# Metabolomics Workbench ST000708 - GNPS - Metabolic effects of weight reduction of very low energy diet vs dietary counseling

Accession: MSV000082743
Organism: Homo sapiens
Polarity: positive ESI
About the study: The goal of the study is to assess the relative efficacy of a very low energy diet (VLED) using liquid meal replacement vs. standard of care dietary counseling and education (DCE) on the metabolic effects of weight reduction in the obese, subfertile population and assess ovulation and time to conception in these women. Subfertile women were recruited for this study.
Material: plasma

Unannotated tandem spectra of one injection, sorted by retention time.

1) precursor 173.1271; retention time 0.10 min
54.942, 75; 55.950, 29; 56.970, 29; 69.962, 201; 71.942, 191; 72.044, 25; 85.042, 63; 86.059, 49; 89.035, 286; 95.084, 38; 112.925, 167; 112.970, 21; 113.071, 21; 113.950, 999; 113.988, 72; 115.088, 104; 127.074, 33; 128.051, 112; 128.070, 55; 131.050, 67; 131.082, 530; 131.935, 33; 131.964, 33; 145.072, 47; 154.931, 157; 154.977, 742; 155.000, 36; 155.069, 72; 156.094, 48; 170.964, 38; 173.130, 386

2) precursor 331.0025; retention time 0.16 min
80.975, 58; 91.054, 145; 91.063, 101; 92.057, 140; 98.984, 999; 149.024, 354; 150.025, 131; 150.035, 49; 154.938, 32; 171.954, 25; 174.990, 265; 176.989, 318; 205.081, 103; 206.087, 159; 208.036, 28; 229.927, 121; 240.072, 30; 252.999, 397; 254.989, 107; 270.890, 92; 270.927, 53; 270.957, 42; 271.041, 42; 271.936, 53; 272.152, 21; 286.997, 33; 290.002, 22; 314.148, 457; 331.001, 760

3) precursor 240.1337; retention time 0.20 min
73.028, 28; 84.078, 33; 85.037, 490; 114.027, 34; 115.011, 22; 127.081, 999; 138.961, 38; 149.017, 128; 156.037, 30; 156.070, 28; 157.969, 49; 164.070, 23; 177.048, 37; 180.970, 60; 195.116, 72; 198.079, 154; 198.114, 66; 198.135, 40; 223.090, 28; 223.109, 116; 223.147, 34

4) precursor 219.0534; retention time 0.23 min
54.986, 67; 54.995, 30; 98.976, 999; 99.011, 32; 105.071, 22; 130.058, 28; 133.105, 37; 157.060, 27; 158.992, 46; 159.000, 59; 159.033, 376; 177.057, 50; 203.130, 23; 203.145, 57; 219.051, 24

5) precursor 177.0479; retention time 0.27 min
54.986, 96; 65.038, 99; 71.950, 88; 91.052, 49; 93.031, 34; 98.972, 999; 99.008, 39; 103.052, 39; 105.048, 27; 115.035, 21; 115.048, 21; 116.061, 56; 116.912, 28; 118.082, 35; 121.025, 64; 129.073, 22; 131.084, 63; 135.043, 23; 135.966, 42; 135.988, 30; 136.015, 38; 149.016, 447; 158.993, 114; 159.025, 335; 159.071, 33; 162.032, 33; 162.046, 41

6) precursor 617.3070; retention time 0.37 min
112.896, 519; 114.890, 267; 136.938, 463; 218.941, 309; 234.918, 195; 272.820, 180; 276.901, 149; 278.897, 236; 284.967, 184; 292.879, 745; 293.876, 156; 294.875, 999; 296.863, 125; 300.934, 205; 316.920, 610; 318.918, 195; 332.902, 166; 378.973, 142; 382.954, 249; 436.836, 190; 437.075, 190; 437.134, 228; 441.278, 153; 475.857, 159; 480.930, 279; 519.193, 166; 519.661, 124; 535.237, 505; 539.885, 169; 556.990, 172; 557.052, 129; 557.077, 214; 578.922, 175; 579.903, 175; 580.724, 131; 617.302, 755

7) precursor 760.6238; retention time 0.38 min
112.895, 67; 136.940, 161; 138.938, 100; 218.943, 325; 220.940, 154; 234.914, 160; 236.916, 110; 268.829, 77; 276.902, 138; 284.970, 82; 292.876, 147; 294.869, 118; 300.945, 401; 302.942, 261; 316.919, 471; 318.919, 501; 334.888, 116; 398.920, 140; 400.920, 166; 416.896, 151; 440.906, 68; 464.946, 93; 466.952, 112; 480.923, 331; 482.924, 547; 498.894, 264; 562.926, 218; 564.928, 266; 578.906, 256; 580.738, 73; 580.902, 999; 596.868, 390; 604.916, 70; 660.891, 102; 662.898, 384; 678.867, 117

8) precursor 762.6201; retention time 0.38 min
136.939, 347; 138.938, 307; 276.896, 292; 278.901, 514; 292.876, 462; 294.872, 374; 300.943, 428; 302.947, 429; 318.921, 449; 320.916, 479; 398.927, 289; 418.855, 367; 456.881, 310; 482.915, 425; 484.726, 430; 484.918, 274; 498.881, 473; 498.910, 410; 500.697, 278; 500.899, 441; 516.843, 424; 538.900, 288; 566.927, 575; 580.904, 903; 582.718, 366; 582.908, 826; 582.927, 467; 582.965, 300; 598.843, 999; 664.755, 285; 664.861, 315; 664.901, 788; 664.960, 463; 680.678, 288; 680.856, 504; 703.068, 329

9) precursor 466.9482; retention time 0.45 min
136.941, 206; 138.938, 683; 144.930, 448; 160.901, 517; 218.938, 87; 220.940, 291; 258.926, 221; 286.969, 266; 300.959, 442; 302.946, 848; 308.935, 207; 324.909, 999; 324.941, 141; 337.028, 180; 339.270, 289; 368.966, 75; 384.953, 288; 385.030, 77; 393.077, 389; 394.085, 472; 394.105, 233; 406.899, 198; 406.918, 79; 406.935, 119; 406.954, 415; 407.098, 79; 414.300, 838; 414.329, 120; 428.948, 203; 432.311, 541; 432.328, 204; 450.151, 716; 450.171, 125; 450.312, 698; 450.330, 353; 466.941, 889

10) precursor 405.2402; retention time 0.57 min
69.035, 25; 93.070, 27; 105.070, 231; 106.073, 129; 121.065, 168; 122.068, 96; 129.054, 32; 147.066, 45; 267.122, 57; 268.126, 78; 370.173, 42; 387.184, 21; 388.184, 999

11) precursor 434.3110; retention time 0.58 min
59.063, 52; 69.036, 18; 107.082, 18; 107.089, 28; 108.084, 18; 119.084, 255; 120.089, 182; 121.093, 33; 135.079, 73; 136.084, 52; 137.084, 25; 147.060, 24; 282.152, 23; 283.149, 24; 296.116, 28; 399.204, 36; 417.218, 859; 434.312, 999

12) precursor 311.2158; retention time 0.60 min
135.044, 36; 155.068, 77; 156.077, 77; 167.070, 120; 177.082, 41; 190.136, 85; 209.117, 179; 209.137, 134; 219.127, 46; 220.129, 138; 251.177, 624; 293.212, 999; 294.157, 53; 294.173, 265; 294.240, 159

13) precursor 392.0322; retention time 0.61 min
57.075, 120; 112.924, 84; 119.082, 173; 149.023, 801; 150.025, 523; 167.038, 102; 168.037, 51; 212.097, 58; 270.047, 260; 271.937, 686; 272.134, 261; 286.253, 134; 291.155, 270; 308.203, 139; 309.152, 70; 309.902, 70; 332.052, 72; 357.281, 150; 374.242, 230; 375.247, 77; 376.254, 999

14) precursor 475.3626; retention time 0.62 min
88.114, 23; 100.113, 66; 209.133, 15; 302.186, 23; 376.259, 565; 415.211, 18; 415.296, 18; 416.214, 21; 416.234, 16; 475.361, 999

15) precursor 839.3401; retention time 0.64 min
425.138, 138; 453.167, 999; 463.364, 138; 464.366, 142; 839.351, 176

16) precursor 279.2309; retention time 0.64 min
54.989, 34; 67.056, 71; 81.072, 74; 93.036, 23; 95.088, 51; 98.976, 999; 109.103, 25; 121.028, 35; 121.046, 36; 149.023, 972; 158.932, 26; 158.997, 425; 159.033, 753; 173.051, 103; 183.034, 31; 195.135, 26; 201.046, 524; 201.073, 65; 205.083, 106; 219.013, 24; 219.057, 189; 219.089, 191; 220.104, 26; 279.233, 391

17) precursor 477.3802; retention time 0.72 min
60.081, 13; 88.112, 7; 102.129, 272; 282.247, 21; 337.024, 8; 337.055, 6; 376.256, 6; 376.272, 9; 378.267, 33; 417.165, 9; 417.199, 18; 459.341, 10; 460.369, 11; 477.380, 999

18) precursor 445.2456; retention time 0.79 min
59.063, 103; 158.127, 10; 186.110, 8; 220.969, 17; 282.835, 10; 341.011, 21; 368.240, 11; 384.985, 47; 385.148, 8; 385.184, 8; 385.208, 6; 385.228, 8; 427.288, 12; 427.338, 20; 428.886, 12; 428.903, 13; 429.103, 36; 445.242, 999

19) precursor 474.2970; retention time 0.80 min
88.113, 230; 111.039, 17; 119.087, 28; 211.138, 22; 229.148, 21; 329.239, 13; 357.174, 18; 388.195, 23; 391.213, 19; 411.384, 14; 439.259, 20; 456.317, 5; 457.214, 20; 457.241, 27; 457.264, 42; 457.291, 100; 474.300, 999

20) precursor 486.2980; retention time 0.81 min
88.116, 24; 100.113, 144; 119.083, 19; 275.062, 12; 331.127, 152; 382.003, 25; 387.190, 132; 389.969, 34; 391.363, 34; 405.378, 26; 405.397, 9; 415.312, 26; 415.359, 47; 433.366, 161; 451.321, 18; 451.351, 24; 451.377, 94; 468.226, 37; 468.381, 9; 469.358, 62; 469.383, 43; 469.408, 31; 486.296, 999

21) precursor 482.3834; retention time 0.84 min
169.097, 30; 227.200, 26; 275.185, 28; 277.228, 34; 279.230, 99; 283.169, 38; 287.195, 87; 287.246, 29; 291.227, 52; 299.237, 41; 303.233, 59; 305.251, 31; 313.259, 26; 315.226, 38; 327.295, 41; 331.268, 50; 333.249, 44; 365.319, 52; 381.913, 27; 383.317, 27; 387.327, 105; 387.354, 27; 393.320, 34; 401.320, 41; 401.344, 165; 405.336, 87; 411.327, 334; 419.346, 70; 429.337, 915; 441.235, 29; 446.353, 65; 447.348, 974; 448.996, 29; 465.286, 29; 465.353, 999; 482.379, 507

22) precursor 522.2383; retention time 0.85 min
260.991, 49; 337.023, 110; 393.087, 384; 449.148, 999; 466.173, 29; 505.217, 86; 522.237, 161

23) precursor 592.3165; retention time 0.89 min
88.113, 180; 133.090, 7; 184.077, 6; 491.270, 11; 495.387, 73; 512.411, 118; 532.164, 15; 532.300, 21; 532.328, 7; 532.341, 25; 574.342, 8; 590.445, 12; 592.316, 999

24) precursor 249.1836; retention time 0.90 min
57.073, 140; 93.075, 67; 105.037, 24; 147.117, 56; 161.096, 59; 165.038, 60; 166.131, 90; 167.111, 225; 193.116, 64; 204.990, 100; 219.178, 69; 221.068, 103; 232.121, 141; 249.185, 999

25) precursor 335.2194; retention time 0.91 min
98.975, 37; 107.089, 26; 115.069, 13; 149.018, 31; 169.146, 65; 187.150, 51; 191.143, 239; 246.210, 59; 271.211, 83; 275.165, 83; 294.249, 22; 316.900, 67; 335.221, 999

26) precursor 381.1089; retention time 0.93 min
127.105, 7; 172.941, 66; 184.076, 36; 200.969, 27; 200.982, 10; 214.992, 32; 216.926, 10; 239.133, 30; 260.944, 7; 260.952, 53; 261.157, 7; 283.295, 7; 293.198, 7; 298.957, 26; 300.920, 8; 301.014, 23; 320.873, 12; 321.009, 12; 321.038, 8; 321.138, 77; 321.233, 8; 324.913, 36; 340.205, 16; 345.238, 12; 345.275, 24; 347.015, 8; 381.110, 999

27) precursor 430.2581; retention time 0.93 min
88.080, 23; 88.114, 999; 115.076, 43; 247.938, 24; 281.253, 34; 333.295, 122; 347.193, 28; 372.160, 39; 377.303, 36; 395.264, 30; 395.309, 30; 412.331, 41; 413.212, 81; 413.321, 31; 413.339, 53; 430.260, 524

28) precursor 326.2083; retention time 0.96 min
59.051, 72; 88.114, 135; 102.099, 102; 109.100, 35; 117.085, 93; 127.089, 76; 146.100, 27; 149.094, 27; 155.097, 42; 161.133, 24; 163.154, 29; 165.058, 101; 175.124, 74; 175.139, 123; 183.076, 45; 184.124, 30; 193.135, 62; 203.108, 80; 207.100, 32; 207.113, 48; 222.027, 67; 224.140, 50; 225.082, 34; 225.121, 34; 253.149, 36; 266.033, 279; 266.149, 237; 277.177, 174; 277.196, 37; 284.156, 56; 291.206, 57; 309.144, 59; 309.221, 999; 309.246, 111; 309.285, 157

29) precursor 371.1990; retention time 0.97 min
59.064, 178; 101.060, 34; 111.042, 33; 129.054, 97; 129.069, 20; 147.067, 57; 147.083, 41; 175.016, 234; 231.086, 71; 237.112, 22; 259.194, 28; 263.245, 17; 265.184, 23; 268.263, 848; 268.288, 25; 315.137, 434; 354.323, 33; 354.363, 26; 371.202, 999

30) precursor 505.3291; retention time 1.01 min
135.123, 11; 247.117, 15; 291.191, 8; 383.963, 28; 408.347, 19; 445.258, 30; 451.341, 20; 488.394, 53; 505.334, 999

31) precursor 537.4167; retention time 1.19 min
184.072, 127; 262.184, 27; 278.227, 41; 279.119, 35; 281.056, 185; 282.055, 118; 299.222, 29; 326.963, 75; 343.246, 31; 347.318, 31; 357.278, 31; 389.358, 106; 391.293, 41; 391.360, 106; 406.326, 42; 415.284, 34; 416.032, 42; 441.386, 26; 450.149, 99; 457.327, 26; 465.376, 27; 477.286, 27; 477.351, 60; 484.385, 98; 501.390, 108; 502.392, 309; 502.432, 72; 504.087, 46; 504.112, 49; 519.359, 31; 519.382, 47; 519.410, 221; 520.219, 47; 520.236, 85; 520.406, 72; 537.412, 999

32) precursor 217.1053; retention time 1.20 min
55.062, 372; 98.978, 999; 114.928, 161; 129.066, 228; 157.012, 247; 157.023, 377; 158.007, 63; 173.075, 132; 173.089, 198; 199.089, 283; 200.087, 284

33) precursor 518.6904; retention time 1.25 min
104.115, 182; 184.070, 424; 184.082, 61; 184.097, 121; 378.948, 348; 456.181, 763; 459.261, 96; 465.376, 96; 482.371, 294; 483.387, 655; 500.398, 999; 502.339, 400

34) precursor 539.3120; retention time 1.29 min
93.075, 19; 104.107, 80; 184.067, 29; 203.153, 10; 240.094, 31; 240.110, 14; 245.247, 14; 263.236, 11; 316.944, 20; 319.184, 12; 319.196, 28; 337.263, 12; 349.321, 12; 371.188, 32; 391.353, 29; 391.373, 26; 407.323, 13; 439.180, 14; 443.258, 33; 455.181, 74; 485.402, 12; 499.215, 30; 499.234, 37; 502.257, 25; 502.266, 10; 502.293, 30; 502.333, 130; 503.404, 65; 504.393, 40; 504.415, 15; 504.453, 30; 509.767, 44; 521.414, 194; 521.448, 10; 537.581, 31; 539.314, 999

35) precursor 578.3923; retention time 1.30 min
104.108, 26; 184.073, 102; 502.332, 53; 518.682, 24; 520.339, 999; 578.394, 144

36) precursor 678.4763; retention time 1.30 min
89.060, 9; 104.111, 12; 177.105, 9; 184.073, 42; 221.137, 10; 221.153, 10; 247.198, 22; 291.232, 28; 502.328, 5; 515.125, 16; 520.338, 5; 616.231, 34; 618.182, 23; 618.259, 40; 618.302, 61; 618.321, 17; 618.355, 17; 648.769, 24; 648.813, 24; 660.397, 36; 661.252, 6; 661.441, 115; 661.466, 27; 678.474, 999

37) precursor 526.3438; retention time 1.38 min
86.094, 9; 104.106, 27; 161.018, 22; 227.204, 15; 287.261, 27; 293.215, 22; 337.273, 47; 343.278, 17; 385.268, 44; 385.283, 43; 405.955, 16; 423.250, 26; 423.268, 10; 425.151, 26; 465.233, 10; 467.277, 465; 491.395, 10; 508.279, 68; 508.312, 11; 508.331, 21; 526.346, 999

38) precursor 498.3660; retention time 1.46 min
86.098, 30; 104.108, 39; 125.000, 53; 184.073, 999; 185.076, 442; 186.078, 343; 417.372, 25; 463.379, 21; 480.336, 198

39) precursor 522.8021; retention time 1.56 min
86.096, 41; 104.104, 76; 124.996, 34; 184.073, 999; 416.155, 32; 419.264, 21; 434.156, 58; 478.327, 275; 478.346, 98; 490.208, 39; 493.197, 46; 493.231, 158; 504.330, 24; 504.347, 88; 505.339, 31; 522.803, 556

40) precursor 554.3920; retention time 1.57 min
104.107, 22; 184.072, 124; 478.328, 81; 496.340, 999; 554.394, 112
